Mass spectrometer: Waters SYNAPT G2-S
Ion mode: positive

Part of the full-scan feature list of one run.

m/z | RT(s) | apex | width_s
235.1648 | 446 | 6.5e3 | 12
223.1075 | 446 | 5.8e3 | 17
200.0766 | 446 | 5.0e3 | 12
213.1568 | 446 | 1.7e3 | 15
118.3107 | 446 | 1.1e3 | 24
687.1901 | 446 | 4.4e2 | 40
111.0553 | 449 | 1.0e3 | 20
200.1278 | 449 | 7.9e2 | 15
182.0272 | 449 | 6.3e2 | 28
140.0169 | 449 | 5.7e2 | 40
118.3179 | 449 | 4.9e2 | 28
271.0730 | 449 | 4.9e2 | 37
238.0925 | 454 | 5.4e3 | 13
171.0760 | 454 | 3.1e3 | 17
188.0049 | 454 | 1.7e3 | 25
357.2761 | 454 | 1.2e3 | 17
150.0585 | 454 | 8.4e2 | 25
585.2890 | 454 | 6.3e2 | 28
376.3566 | 454 | 3.0e2 | 44
133.0316 | 457 | 5.1e3 | 25
205.0040 | 457 | 4.0e3 | 12
242.9594 | 457 | 3.6e3 | 17
226.9854 | 457 | 1.8e3 | 20
130.0498 | 457 | 1.7e3 | 20
211.0124 | 457 | 1.3e3 | 17
104.0530 | 457 | 1.0e3 | 12
309.0454 | 457 | 5.9e2 | 32
579.1373 | 457 | 4.5e2 | 37
514.5257 | 466 | 8.4e2 | 45
613.1804 | 466 | 5.1e2 | 28
433.2459 | 471 | 3.8e3 | 15
101.0168 | 471 | 2.6e3 | 15
243.0950 | 471 | 2.3e3 | 20
398.1725 | 471 | 1.7e3 | 15
176.8754 | 471 | 9.8e2 | 40
677.2456 | 471 | 8.7e2 | 33
258.2775 | 471 | 6.0e2 | 28
337.2518 | 471 | 5.8e2 | 24
459.4745 | 471 | 5.4e2 | 32
371.2261 | 471 | 4.3e2 | 37
124.0242 | 474 | 1.9e3 | 44
361.3646 | 474 | 1.8e3 | 62
659.2083 | 474 | 1.6e3 | 45
145.1049 | 474 | 1.5e3 | 25
677.2371 | 474 | 1.2e3 | 73
660.2101 | 474 | 1.1e3 | 44
222.1695 | 474 | 7.7e2 | 32
596.1633 | 474 | 7.7e2 | 41
599.1093 | 474 | 7.3e2 | 42
741.2888 | 474 | 6.9e2 | 20
256.9633 | 474 | 6.5e2 | 45
546.3519 | 474 | 4.4e2 | 20
226.1435 | 474 | 3.1e2 | 20
348.9291 | 478 | 4.5e3 | 32
364.9027 | 478 | 4.5e3 | 12
208.1693 | 478 | 3.1e3 | 29
495.9248 | 478 | 3.0e3 | 12
635.3172 | 478 | 2.9e3 | 15
334.3363 | 478 | 1.1e3 | 46
758.3135 | 478 | 9.4e2 | 94
303.2307 | 478 | 8.7e2 | 49
170.1656 | 478 | 8.6e2 | 34
321.1299 | 478 | 7.7e2 | 37
388.3925 | 478 | 5.6e2 | 42
365.1513 | 478 | 4.9e2 | 32
163.9687 | 482 | 6.0e3 | 37
100.0757 | 482 | 3.6e3 | 24
444.1593 | 482 | 2.7e3 | 17
477.0553 | 482 | 2.3e3 | 25
178.1439 | 482 | 1.7e3 | 36
354.2375 | 482 | 8.7e2 | 15
128.0178 | 486 | 4.5e3 | 37
189.0176 | 486 | 1.5e3 | 37
665.3237 | 486 | 1.2e3 | 17
259.1287 | 486 | 5.1e2 | 17
237.0756 | 486 | 4.0e2 | 42
273.0044 | 491 | 3.9e3 | 34
400.0194 | 491 | 2.9e3 | 33
125.0707 | 491 | 1.6e3 | 25
706.2614 | 491 | 9.5e2 | 24
417.0001 | 491 | 7.9e2 | 24
769.1751 | 491 | 7.3e2 | 34
310.9646 | 494 | 3.6e3 | 29
233.0626 | 494 | 3.5e3 | 29
826.9970 | 494 | 3.0e3 | 24
332.9548 | 494 | 2.9e3 | 32
415.0009 | 494 | 2.8e3 | 33
294.9986 | 494 | 1.3e3 | 29
420.0119 | 494 | 1.1e3 | 24
511.8958 | 494 | 1.0e3 | 29
787.1995 | 494 | 8.4e2 | 24
707.9928 | 494 | 7.7e2 | 24
791.1573 | 494 | 7.7e2 | 34
439.1911 | 494 | 6.7e2 | 36
434.0957 | 494 | 5.7e2 | 17
795.0546 | 499 | 7.0e3 | 51
185.9597 | 499 | 5.8e3 | 37
160.0968 | 499 | 4.9e3 | 16
686.0092 | 499 | 3.8e3 | 34
435.9781 | 499 | 3.7e3 | 29
833.0085 | 499 | 3.7e3 | 33
521.1752 | 499 | 3.7e3 | 17
473.9335 | 499 | 3.1e3 | 21
451.9535 | 499 | 2.9e3 | 24
164.1279 | 499 | 2.8e3 | 24
200.1754 | 499 | 2.8e3 | 34
281.0486 | 499 | 2.6e3 | 16
169.9857 | 499 | 2.5e3 | 55
240.1009 | 499 | 1.9e3 | 12
326.9399 | 499 | 1.6e3 | 29
457.9591 | 499 | 1.5e3 | 21
817.0324 | 499 | 1.5e3 | 21
129.1020 | 499 | 1.4e3 | 29
245.2329 | 499 | 1.1e3 | 25
187.9566 | 499 | 8.9e2 | 32
437.9748 | 499 | 8.6e2 | 29
308.0469 | 499 | 7.3e2 | 36
820.0142 | 499 | 6.2e2 | 24
819.0289 | 499 | 5.3e2 | 24
134.1176 | 503 | 3.3e3 | 25
129.1385 | 503 | 2.8e3 | 24
848.9857 | 503 | 2.7e3 | 33
701.9811 | 503 | 2.1e3 | 24
171.1491 | 503 | 1.8e3 | 24
560.9926 | 503 | 1.8e3 | 33
609.3001 | 503 | 1.6e3 | 29
170.1644 | 503 | 7.9e2 | 32
621.1564 | 503 | 7.5e2 | 44
419.9980 | 503 | 5.8e2 | 24
112.1119 | 506 | 2.5e3 | 21
188.1275 | 506 | 2.4e3 | 16
648.0465 | 506 | 2.1e3 | 24
429.1163 | 506 | 1.1e3 | 62
835.2319 | 506 | 1.1e3 | 37
317.2178 | 506 | 7.1e2 | 21
523.0440 | 511 | 7.5e3 | 41
273.0174 | 511 | 6.6e3 | 41
664.0294 | 511 | 6.2e3 | 38
777.0675 | 511 | 5.8e3 | 21
148.0037 | 511 | 5.2e3 | 46
770.0689 | 511 | 4.0e3 | 21
832.5765 | 511 | 3.6e3 | 12
110.0602 | 511 | 3.3e3 | 12
357.1142 | 511 | 3.0e3 | 33
228.0976 | 511 | 3.0e3 | 12
270.0093 | 511 | 2.6e3 | 17
514.2864 | 511 | 2.4e3 | 17
395.0222 | 511 | 2.0e3 | 12
656.0469 | 511 | 1.8e3 | 16
782.0615 | 511 | 1.7e3 | 12
525.0407 | 511 | 1.6e3 | 38
520.3367 | 515 | 6.9e3 | 33
332.1097 | 515 | 6.2e3 | 30
211.1073 | 515 | 5.5e3 | 17
132.1019 | 515 | 5.2e3 | 22
522.3520 | 515 | 4.3e3 | 33
782.5658 | 515 | 4.2e3 | 33
205.0679 | 515 | 3.9e3 | 24
648.0577 | 515 | 3.4e3 | 21
760.5784 | 515 | 3.0e3 | 37
197.0914 | 515 | 2.8e3 | 17
482.2001 | 515 | 2.7e3 | 29
341.1209 | 515 | 2.2e3 | 21
344.0303 | 515 | 2.1e3 | 17
155.0813 | 515 | 2.0e3 | 30
784.5794 | 515 | 1.8e3 | 17
796.0610 | 515 | 1.6e3 | 29
310.1280 | 520 | 7.1e3 | 30
758.5652 | 520 | 6.5e3 | 30
206.1018 | 520 | 6.4e3 | 25
524.3682 | 520 | 5.9e3 | 33
568.3357 | 520 | 4.7e3 | 35
188.0914 | 520 | 4.2e3 | 21
806.5656 | 520 | 3.8e3 | 42
215.1025 | 520 | 3.7e3 | 21
483.2201 | 520 | 3.5e3 | 21
292.1177 | 520 | 3.1e3 | 30
486.1872 | 520 | 3.0e3 | 17
511.2856 | 520 | 2.4e3 | 30
541.2955 | 520 | 1.8e3 | 25
786.5952 | 520 | 1.8e3 | 33
220.1176 | 524 | 7.6e3 | 16
599.1124 | 524 | 6.9e3 | 21
165.0655 | 524 | 6.1e3 | 21
316.1360 | 524 | 6.0e3 | 25
610.2571 | 524 | 5.2e3 | 17
544.3357 | 524 | 4.0e3 | 38
407.0742 | 524 | 3.3e3 | 17
141.0658 | 524 | 3.3e3 | 17
551.3152 | 524 | 3.3e3 | 21
123.0550 | 524 | 3.1e3 | 21
399.0891 | 524 | 3.0e3 | 22
243.0948 | 524 | 2.6e3 | 33
676.3711 | 524 | 2.5e3 | 21
169.0608 | 524 | 2.4e3 | 30
282.1537 | 524 | 2.2e3 | 33
585.2815 | 524 | 1.5e3 | 33
371.1325 | 529 | 7.2e3 | 21
134.0811 | 529 | 7.2e3 | 17
391.1002 | 529 | 7.1e3 | 12
